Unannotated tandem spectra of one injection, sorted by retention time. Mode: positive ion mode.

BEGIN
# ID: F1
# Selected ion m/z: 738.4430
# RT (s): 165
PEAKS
738.448 <999>
470.285 <127>
151.099 <97>
350.215 <90>
267.163 <89>
151.044 <86>
395.166 <86>
237.115 <85>
425.217 <83>
426.263 <83>
335.177 <80>
421.138 <80>
471.269 <79>
383.247 <76>
262.119 <72>
545.111 <72>
181.100 <71>
367.186 <71>
156.077 <70>
526.317 <70>
673.323 <70>
249.114 <68>
261.168 <68>
395.225 <68>
161.141 <67>
247.141 <67>
249.047 <67>
488.118 <67>
232.142 <65>
395.038 <65>
484.296 <65>
549.163 <65>
273.070 <64>
276.151 <63>
133.077 <61>
337.002 <61>
END

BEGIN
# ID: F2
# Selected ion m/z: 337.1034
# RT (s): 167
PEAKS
337.099 <999>
83.088 <174>
171.982 <151>
245.066 <121>
291.025 <109>
127.922 <102>
252.109 <102>
335.179 <97>
123.101 <77>
163.019 <45>
END

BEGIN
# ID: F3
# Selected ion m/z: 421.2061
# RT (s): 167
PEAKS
149.023 <999>
167.069 <897>
262.129 <897>
382.998 <883>
217.072 <868>
227.096 <854>
151.038 <811>
181.051 <811>
239.084 <781>
179.076 <767>
237.059 <724>
191.064 <608>
234.076 <579>
419.083 <564>
353.154 <507>
180.991 <492>
253.067 <492>
401.025 <478>
329.082 <463>
314.086 <376>
326.075 <246>
271.136 <174>
END

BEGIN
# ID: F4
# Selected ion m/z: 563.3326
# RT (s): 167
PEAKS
503.306 <999>
133.085 <380>
504.288 <246>
177.108 <208>
327.204 <155>
337.116 <131>
504.334 <123>
503.162 <117>
417.269 <111>
337.041 <103>
193.088 <99>
159.099 <93>
209.034 <93>
337.837 <88>
504.193 <88>
505.307 <87>
209.098 <85>
249.133 <81>
224.063 <78>
221.141 <76>
408.047 <73>
399.077 <71>
309.183 <70>
417.216 <70>
248.972 <65>
247.071 <62>
337.083 <62>
385.164 <62>
355.080 <61>
249.110 <58>
385.093 <55>
396.942 <52>
319.059 <50>
353.203 <50>
437.230 <49>
505.159 <49>
END

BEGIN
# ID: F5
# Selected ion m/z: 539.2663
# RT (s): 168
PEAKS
539.262 <999>
481.267 <95>
481.246 <78>
343.097 <72>
199.064 <61>
190.081 <44>
271.093 <39>
181.083 <37>
191.138 <36>
165.095 <36>
233.058 <36>
181.021 <35>
417.191 <33>
217.107 <33>
181.048 <32>
453.228 <31>
207.056 <31>
311.254 <30>
338.079 <30>
345.125 <29>
377.139 <28>
481.326 <28>
536.303 <28>
355.270 <27>
213.069 <26>
246.108 <26>
323.149 <26>
151.022 <24>
333.051 <24>
419.172 <24>
482.289 <24>
281.134 <23>
309.172 <23>
367.107 <23>
227.201 <23>
239.108 <23>
END

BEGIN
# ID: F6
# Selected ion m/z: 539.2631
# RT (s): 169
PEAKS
539.260 <999>
135.080 <141>
147.037 <132>
225.078 <122>
482.190 <122>
408.110 <120>
160.109 <118>
181.056 <115>
337.114 <115>
481.253 <115>
376.037 <111>
481.193 <111>
299.122 <106>
225.094 <104>
393.219 <104>
536.275 <104>
208.996 <101>
266.148 <101>
482.243 <101>
273.114 <97>
344.114 <97>
267.158 <94>
435.086 <90>
296.146 <87>
397.165 <85>
536.308 <80>
321.906 <78>
335.156 <78>
293.085 <75>
297.090 <75>
365.151 <75>
249.110 <71>
495.143 <66>
290.066 <64>
END

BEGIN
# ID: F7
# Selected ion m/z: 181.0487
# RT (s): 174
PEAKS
97.955 <999>
108.023 <999>
110.028 <999>
END

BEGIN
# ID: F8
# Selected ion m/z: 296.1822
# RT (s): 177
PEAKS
133.087 <999>
89.062 <589>
177.107 <315>
221.136 <298>
134.086 <217>
257.241 <113>
279.109 <113>
155.105 <110>
257.197 <107>
164.109 <106>
151.097 <102>
201.111 <102>
90.069 <101>
175.096 <101>
169.094 <97>
265.135 <94>
85.993 <90>
277.226 <90>
157.087 <78>
131.109 <76>
181.046 <76>
199.115 <75>
127.025 <72>
146.096 <68>
237.143 <60>
240.912 <60>
283.074 <56>
130.088 <55>
165.070 <54>
283.178 <54>
266.168 <52>
104.966 <51>
235.081 <51>
211.078 <48>
223.139 <48>
239.135 <48>
END

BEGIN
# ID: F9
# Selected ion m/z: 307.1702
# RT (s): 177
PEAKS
133.084 <999>
273.123 <484>
178.115 <341>
270.122 <316>
289.157 <301>
289.074 <275>
245.189 <265>
175.089 <250>
177.114 <245>
305.100 <229>
177.099 <224>
283.173 <224>
219.022 <199>
107.086 <168>
271.133 <158>
290.209 <138>
END

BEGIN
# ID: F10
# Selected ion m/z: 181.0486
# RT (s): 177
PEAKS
181.045 <999>
163.134 <252>
98.962 <160>
177.984 <79>
93.027 <27>
END

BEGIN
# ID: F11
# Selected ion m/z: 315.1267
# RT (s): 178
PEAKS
149.060 <999>
150.064 <174>
105.036 <147>
106.037 <121>
230.000 <102>
183.085 <84>
151.041 <75>
278.182 <75>
281.143 <73>
179.095 <70>
209.102 <61>
259.144 <61>
275.091 <59>
105.007 <58>
277.087 <51>
297.132 <51>
225.153 <49>
251.069 <49>
295.086 <46>
289.145 <45>
299.132 <42>
111.079 <40>
293.129 <40>
299.165 <38>
270.090 <27>
END

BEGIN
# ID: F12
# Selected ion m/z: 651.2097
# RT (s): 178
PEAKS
337.102 <999>
338.111 <358>
339.113 <137>
264.164 <70>
351.063 <67>
195.120 <64>
237.156 <64>
407.181 <64>
163.056 <63>
502.794 <63>
165.073 <62>
179.101 <61>
193.126 <61>
532.186 <61>
343.231 <58>
496.104 <58>
309.153 <57>
310.134 <56>
583.161 <53>
455.293 <53>
217.157 <51>
281.127 <48>
367.164 <47>
243.111 <47>
463.075 <47>
580.220 <46>
177.081 <45>
101.059 <44>
127.071 <44>
243.074 <44>
230.135 <42>
263.163 <42>
288.199 <42>
453.060 <42>
541.970 <41>
649.300 <40>
END

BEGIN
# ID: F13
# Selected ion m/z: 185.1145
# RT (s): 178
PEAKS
142.959 <999>
167.105 <867>
END

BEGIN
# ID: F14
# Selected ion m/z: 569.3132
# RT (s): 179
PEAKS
569.306 <999>
267.150 <180>
167.073 <138>
133.037 <107>
307.150 <107>
323.113 <104>
373.068 <103>
209.153 <100>
268.157 <98>
225.085 <94>
181.039 <91>
341.248 <89>
325.092 <88>
309.172 <86>
160.081 <77>
333.172 <77>
273.153 <76>
377.137 <76>
211.042 <73>
323.179 <73>
155.069 <71>
284.241 <71>
161.057 <70>
233.124 <68>
322.163 <67>
325.199 <67>
329.134 <67>
567.327 <67>
287.108 <63>
292.018 <63>
566.373 <63>
302.123 <62>
382.105 <62>
327.005 <60>
186.071 <59>
308.120 <59>
END

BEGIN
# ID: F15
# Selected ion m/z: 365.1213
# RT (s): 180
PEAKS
327.155 <999>
211.091 <605>
215.154 <532>
233.059 <532>
220.091 <481>
167.077 <452>
214.152 <452>
153.099 <445>
319.151 <430>
111.090 <423>
342.170 <423>
244.103 <408>
363.184 <401>
227.080 <386>
345.081 <379>
349.205 <365>
189.096 <350>
137.065 <343>
346.229 <335>
164.079 <321>
295.116 <314>
175.121 <306>
349.164 <306>
189.077 <299>
345.113 <284>
290.108 <270>
181.058 <255>
117.050 <241>
297.076 <233>
347.202 <219>
326.221 <190>
214.090 <146>
END

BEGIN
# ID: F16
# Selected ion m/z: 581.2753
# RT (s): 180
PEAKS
267.156 <999>
268.156 <227>
337.101 <168>
578.208 <64>
265.145 <62>
579.271 <55>
262.044 <54>
579.211 <51>
317.068 <50>
514.245 <45>
261.034 <44>
181.048 <43>
321.171 <40>
227.061 <39>
579.171 <39>
133.055 <36>
269.168 <35>
129.063 <34>
256.092 <34>
387.215 <34>
162.098 <32>
167.065 <32>
230.074 <32>
319.084 <31>
335.106 <31>
239.130 <31>
321.121 <31>
240.187 <30>
347.101 <29>
581.276 <29>
477.092 <28>
189.114 <28>
137.038 <27>
369.180 <27>
523.266 <27>
105.057 <27>
END

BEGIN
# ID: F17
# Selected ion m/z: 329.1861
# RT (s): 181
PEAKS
133.085 <999>
177.112 <570>
89.060 <527>
233.071 <332>
105.029 <258>
243.116 <258>
292.203 <246>
133.059 <234>
107.073 <207>
277.175 <207>
155.100 <203>
181.044 <195>
195.120 <195>
289.065 <191>
327.141 <187>
99.042 <183>
189.128 <180>
189.090 <172>
220.075 <172>
292.123 <164>
221.149 <160>
295.203 <160>
287.150 <156>
268.140 <148>
281.121 <148>
275.153 <144>
295.147 <137>
253.074 <133>
125.096 <129>
177.081 <129>
128.062 <121>
163.079 <109>
309.187 <105>
END

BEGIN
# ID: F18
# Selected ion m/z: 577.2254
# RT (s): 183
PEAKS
337.108 <999>
263.108 <588>
265.124 <564>
337.069 <468>
321.120 <421>
337.019 <373>
267.148 <363>
325.168 <339>
307.157 <325>
169.061 <311>
268.122 <263>
333.150 <258>
557.062 <258>
357.133 <253>
321.152 <249>
419.164 <249>
234.131 <239>
246.038 <239>
241.035 <234>
293.125 <234>
341.198 <234>
329.053 <230>
267.120 <225>
308.150 <225>
340.087 <225>
445.167 <225>
135.024 <220>
263.048 <220>
247.070 <210>
317.029 <210>
113.059 <206>
237.085 <206>
261.095 <206>
473.178 <206>
297.167 <201>
323.139 <196>
END

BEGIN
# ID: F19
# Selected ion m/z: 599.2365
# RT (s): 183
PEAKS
181.049 <999>
343.104 <422>
344.109 <159>
325.091 <135>
199.057 <117>
182.052 <94>
257.136 <68>
173.067 <66>
200.066 <49>
343.007 <48>
233.074 <45>
341.163 <42>
337.103 <41>
107.090 <41>
231.133 <41>
265.112 <41>
399.089 <41>
183.058 <40>
183.098 <39>
265.052 <38>
195.082 <37>
235.121 <37>
171.064 <36>
401.124 <36>
251.094 <36>
334.107 <36>
341.209 <35>
407.045 <35>
180.094 <35>
282.093 <35>
199.012 <34>
343.041 <33>
117.072 <32>
165.095 <32>
183.028 <31>
265.082 <31>
END

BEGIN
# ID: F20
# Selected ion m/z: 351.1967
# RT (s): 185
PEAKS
89.062 <999>
166.088 <806>
177.108 <671>
133.085 <657>
243.178 <564>
188.093 <478>
254.136 <471>
190.055 <414>
265.172 <407>
274.150 <400>
332.110 <392>
178.077 <357>
229.118 <328>
349.200 <328>
263.154 <321>
349.219 <314>
227.200 <278>
263.081 <264>
221.144 <257>
303.144 <257>
199.101 <250>
349.161 <243>
195.083 <228>
245.066 <228>
291.165 <228>
178.119 <200>
349.076 <200>
END

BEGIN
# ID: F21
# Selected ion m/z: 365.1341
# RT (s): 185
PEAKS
109.065 <999>
321.159 <851>
163.108 <789>
167.070 <752>
363.189 <740>
189.110 <728>
209.041 <728>
267.162 <703>
337.089 <666>
171.092 <592>
181.039 <592>
349.196 <568>
209.009 <543>
309.132 <506>
245.057 <493>
211.090 <456>
346.220 <444>
345.197 <432>
95.090 <407>
321.068 <407>
251.066 <382>
331.182 <345>
235.136 <308>
END

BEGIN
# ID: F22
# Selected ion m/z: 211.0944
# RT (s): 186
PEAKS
211.093 <999>
149.058 <100>
151.112 <54>
167.069 <50>
178.085 <46>
148.894 <35>
137.094 <32>
150.047 <32>
135.113 <28>
133.088 <26>
167.052 <25>
105.032 <24>
168.064 <24>
119.082 <23>
END

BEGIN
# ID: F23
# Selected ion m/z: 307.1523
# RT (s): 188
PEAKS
307.151 <999>
126.047 <90>
252.113 <74>
289.146 <61>
271.193 <52>
305.147 <51>
133.108 <42>
288.113 <42>
169.055 <33>
END

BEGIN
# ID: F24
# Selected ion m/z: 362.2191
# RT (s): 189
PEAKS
133.086 <999>
177.112 <702>
89.056 <584>
163.081 <255>
221.135 <230>
239.149 <145>
175.094 <121>
306.108 <103>
283.178 <95>
182.057 <85>
80.047 <82>
222.139 <82>
131.063 <81>
249.181 <81>
90.059 <80>
233.143 <79>
117.093 <75>
124.072 <73>
151.090 <73>
228.070 <73>
265.178 <73>
178.081 <71>
181.043 <71>
327.204 <71>
174.105 <70>
353.214 <70>
91.077 <68>
102.061 <68>
322.124 <67>
265.148 <64>
123.048 <63>
105.035 <62>
261.174 <62>
343.104 <62>
125.098 <61>
283.159 <61>
END

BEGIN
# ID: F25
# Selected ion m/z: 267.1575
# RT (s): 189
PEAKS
267.155 <999>
209.117 <678>
249.116 <587>
249.143 <470>
249.080 <291>
231.134 <178>
217.089 <176>
207.117 <164>
105.031 <162>
127.076 <162>
231.104 <160>
203.144 <153>
207.146 <150>
153.087 <136>
249.029 <134>
101.043 <132>
127.041 <127>
191.103 <127>
167.095 <120>
213.099 <116>
119.085 <111>
167.078 <111>
265.138 <109>
233.155 <106>
189.121 <102>
250.098 <102>
223.117 <99>
99.038 <88>
197.115 <83>
251.204 <83>
175.068 <81>
206.120 <76>
230.994 <76>
249.289 <74>
248.047 <72>
210.118 <53>
END

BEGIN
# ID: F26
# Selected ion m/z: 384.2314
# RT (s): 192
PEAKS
133.085 <999>
89.062 <675>
177.110 <585>
89.037 <93>
178.109 <90>
134.092 <85>
146.097 <79>
327.209 <73>
155.100 <72>
287.164 <70>
222.144 <69>
221.136 <64>
124.077 <58>
168.107 <50>
243.153 <49>
284.189 <49>
328.189 <48>
133.052 <46>
155.070 <46>
107.092 <44>
229.117 <44>
164.113 <42>
327.093 <42>
199.131 <40>
176.100 <39>
108.074 <37>
229.063 <37>
175.091 <37>
283.171 <37>
382.232 <37>
327.169 <36>
382.188 <36>
90.060 <35>
265.178 <35>
87.044 <34>
107.070 <34>
END

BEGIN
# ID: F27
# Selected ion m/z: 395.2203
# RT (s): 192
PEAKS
177.110 <999>
133.085 <960>
89.059 <761>
283.176 <388>
145.081 <323>
226.164 <245>
281.091 <235>
393.205 <235>
178.114 <231>
234.084 <228>
393.188 <224>
309.170 <220>
188.102 <203>
265.171 <203>
279.156 <199>
149.060 <195>
197.031 <195>
351.215 <195>
221.120 <192>
139.076 <185>
237.056 <185>
170.050 <181>
209.066 <181>
393.127 <181>
327.207 <174>
331.179 <171>
210.105 <167>
221.142 <164>
307.189 <156>
395.225 <153>
363.120 <149>
END

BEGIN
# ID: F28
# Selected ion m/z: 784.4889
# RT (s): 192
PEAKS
784.485 <999>
219.114 <186>
96.094 <132>
290.010 <125>
222.126 <124>
139.068 <122>
469.247 <118>
211.118 <117>
177.109 <115>
341.112 <115>
436.289 <115>
515.264 <113>
289.136 <106>
299.154 <106>
556.318 <103>
167.061 <101>
348.189 <99>
371.205 <97>
227.130 <96>
133.064 <92>
133.083 <92>
153.092 <90>
353.188 <90>
246.108 <89>
257.159 <89>
661.300 <89>
105.070 <87>
247.138 <87>
289.166 <87>
444.175 <87>
231.150 <85>
211.089 <84>
391.042 <84>
467.211 <84>
273.182 <82>
767.457 <82>
END

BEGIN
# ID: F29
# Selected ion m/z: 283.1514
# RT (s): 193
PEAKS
281.173 <999>
95.084 <838>
151.152 <553>
153.160 <553>
248.249 <553>
183.105 <515>
267.160 <515>
99.048 <507>
98.061 <423>
243.061 <407>
109.102 <399>
193.094 <399>
153.118 <384>
264.187 <384>
246.153 <354>
129.095 <338>
243.025 <307>
191.181 <277>
247.221 <277>
281.142 <192>
178.168 <184>
125.052 <177>
115.076 <154>
266.145 <154>
171.108 <85>
END

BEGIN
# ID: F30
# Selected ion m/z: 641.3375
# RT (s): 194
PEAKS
639.363 <999>
205.128 <793>
95.051 <762>
291.119 <751>
317.103 <742>
299.104 <710>
121.096 <700>
337.108 <700>
195.103 <680>
131.082 <669>
167.070 <669>
181.110 <649>
173.096 <638>
378.204 <638>
213.079 <628>
335.168 <587>
499.681 <587>
91.053 <577>
191.109 <577>
255.111 <577>
323.111 <577>
329.192 <577>
125.053 <566>
181.070 <566>
293.154 <566>
456.260 <566>
536.313 <566>
599.149 <566>
343.180 <556>
263.172 <535>
501.268 <535>
95.088 <525>
147.087 <525>
172.115 <525>
197.106 <525>
245.147 <525>
END

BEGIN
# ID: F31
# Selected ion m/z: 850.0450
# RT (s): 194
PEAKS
807.988 <999>
850.048 <367>
175.113 <191>
808.988 <159>
194.099 <132>
209.133 <129>
480.037 <121>
523.957 <117>
219.146 <106>
299.076 <104>
169.087 <102>
235.140 <102>
369.220 <102>
359.945 <101>
187.145 <99>
555.349 <99>
543.766 <98>
808.097 <98>
180.117 <95>
543.928 <95>
725.443 <93>
199.121 <91>
563.967 <91>
263.155 <90>
187.078 <88>
359.013 <88>
139.079 <87>
247.938 <87>
397.003 <87>
222.131 <85>
227.926 <85>
532.277 <85>
173.120 <84>
273.131 <84>
327.963 <84>
267.931 <82>
END

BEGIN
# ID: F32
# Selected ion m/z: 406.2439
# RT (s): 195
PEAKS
133.088 <999>
177.114 <633>
133.067 <399>
221.137 <287>
164.080 <217>
117.087 <208>
283.160 <198>
387.197 <189>
134.069 <180>
90.062 <177>
195.116 <173>
89.061 <163>
309.202 <156>
102.070 <152>
131.034 <152>
221.077 <152>
222.137 <138>
155.097 <128>
115.067 <126>
178.114 <126>
239.080 <124>
177.060 <117>
389.143 <112>
146.073 <103>
322.066 <100>
179.077 <98>
333.141 <98>
217.126 <93>
219.134 <84>
404.206 <84>
221.108 <79>
125.101 <75>
169.076 <75>
371.234 <75>
397.245 <72>
133.879 <63>
END

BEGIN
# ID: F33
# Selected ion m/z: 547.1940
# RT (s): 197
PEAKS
337.102 <999>
181.051 <390>
338.108 <273>
233.084 <240>
337.025 <115>
175.117 <103>
163.120 <84>
314.081 <80>
285.054 <79>
365.137 <79>
335.081 <74>
338.026 <72>
295.040 <69>
335.122 <68>
191.099 <67>
160.100 <66>
359.082 <63>
105.018 <61>
339.174 <61>
186.050 <60>
325.088 <59>
269.053 <57>
149.055 <56>
107.085 <55>
199.064 <55>
457.275 <53>
411.143 <51>
249.027 <50>
206.045 <49>
389.092 <48>
335.169 <47>
336.084 <47>
343.106 <47>
275.123 <44>
127.091 <42>
375.179 <42>
END

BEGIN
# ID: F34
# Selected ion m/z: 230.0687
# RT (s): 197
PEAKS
105.034 <999>
215.019 <434>
149.056 <361>
197.011 <315>
160.992 <260>
150.066 <224>
163.031 <176>
230.068 <166>
106.036 <162>
179.003 <136>
225.064 <135>
212.103 <126>
207.057 <108>
212.085 <106>
211.100 <94>
150.041 <89>
145.019 <81>
225.087 <72>
198.020 <66>
100.992 <58>
164.029 <51>
133.089 <50>
150.010 <49>
119.005 <46>
180.010 <44>
184.161 <43>
153.095 <41>
169.077 <37>
181.026 <37>
181.049 <34>
196.973 <31>
87.862 <23>
END

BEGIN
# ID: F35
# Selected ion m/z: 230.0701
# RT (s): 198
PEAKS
230.067 <999>
105.033 <826>
215.023 <691>
160.992 <484>
197.003 <467>
150.061 <462>
149.058 <320>
178.989 <274>
107.042 <233>
225.069 <207>
212.097 <173>
151.075 <142>
212.006 <137>
181.032 <133>
151.051 <128>
195.129 <128>
196.980 <127>
150.038 <121>
100.995 <118>
207.054 <116>
143.005 <103>
104.996 <92>
213.088 <92>
214.969 <87>
212.175 <86>
163.023 <80>
100.981 <72>
212.066 <70>
164.027 <68>
219.052 <68>
199.018 <51>
216.023 <51>
END

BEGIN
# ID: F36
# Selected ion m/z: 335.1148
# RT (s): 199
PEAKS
105.032 <999>
230.069 <876>
267.058 <741>
167.113 <690>
319.195 <618>
160.993 <598>
276.085 <577>
295.045 <577>
225.044 <546>
268.063 <546>
133.097 <525>
150.058 <494>
317.139 <494>
169.082 <474>
209.030 <474>
197.009 <443>
195.111 <433>
331.242 <422>
285.083 <371>
285.065 <340>
291.120 <330>
291.212 <319>
315.196 <309>
299.192 <299>
301.180 <216>
210.106 <155>
123.074 <124>
END

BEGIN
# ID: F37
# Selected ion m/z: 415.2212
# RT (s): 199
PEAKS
233.076 <999>
184.067 <190>
181.116 <170>
229.046 <157>
193.077 <132>
273.070 <125>
239.056 <123>
183.043 <119>
234.078 <114>
361.233 <112>
379.167 <112>
257.127 <110>
187.097 <99>
258.147 <96>
194.119 <90>
397.221 <90>
149.058 <85>
337.155 <85>
87.048 <81>
214.998 <81>
413.167 <78>
256.064 <76>
207.119 <72>
398.189 <67>
345.137 <65>
261.310 <54>
263.168 <49>
END

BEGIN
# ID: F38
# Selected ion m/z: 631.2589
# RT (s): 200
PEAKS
181.048 <999>
343.104 <362>
253.141 <251>
289.166 <247>
199.060 <193>
182.052 <183>
271.154 <137>
235.135 <97>
344.099 <96>
325.087 <69>
217.122 <64>
207.139 <63>
254.143 <59>
307.076 <49>
165.114 <48>
365.132 <41>
290.152 <40>
201.126 <37>
183.049 <33>
193.122 <33>
135.078 <31>
254.095 <28>
81.016 <25>
218.128 <25>
231.117 <24>
81.034 <23>
171.120 <23>
291.172 <23>
345.103 <22>
292.167 <22>
304.187 <22>
628.311 <22>
429.130 <21>
150.101 <21>
420.179 <20>
118.087 <20>
END

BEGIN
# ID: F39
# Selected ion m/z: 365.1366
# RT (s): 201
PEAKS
205.127 <999>
251.125 <848>
199.137 <801>
334.134 <801>
275.172 <616>
221.115 <604>
273.195 <604>
317.185 <592>
269.080 <581>
313.176 <569>
223.081 <558>
309.119 <534>
283.023 <511>
231.131 <500>
251.149 <500>
185.059 <488>
171.105 <476>
347.149 <476>
310.208 <453>
183.112 <441>
199.102 <441>
261.065 <441>
265.010 <441>
345.159 <441>
291.186 <430>
167.106 <406>
321.110 <406>
331.155 <395>
309.159 <383>
165.108 <348>
363.192 <337>
363.157 <325>
317.120 <221>
END

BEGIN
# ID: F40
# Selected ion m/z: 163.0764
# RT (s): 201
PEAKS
163.073 <999>
105.038 <390>
105.023 <119>
107.079 <110>
106.041 <60>
END

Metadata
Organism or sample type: Homo sapiens
Acquired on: maXis
Study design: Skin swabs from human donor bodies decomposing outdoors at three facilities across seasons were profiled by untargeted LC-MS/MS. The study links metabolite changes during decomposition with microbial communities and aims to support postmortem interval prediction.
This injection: material: skin swab; method: reverse phase C18, positive ESI, maXis II; clinical group: deceased; extract: 80% methanol; treatment: decomposition of donor body outdoors
Project: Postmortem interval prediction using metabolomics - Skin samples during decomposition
